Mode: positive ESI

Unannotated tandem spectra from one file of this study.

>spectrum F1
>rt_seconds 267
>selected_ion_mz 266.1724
"m/z","Height"
"259.718","371"
"222.410","336"
"216.438","439"
"216.418","999"
"175.384","335"
"98.849","345"
"50.679","360"
//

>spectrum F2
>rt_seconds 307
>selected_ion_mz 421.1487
"m/z","Height"
"264.233","146"
"220.010","152"
"200.848","120"
"195.028","999"
"151.076","125"
"59.085","111"
//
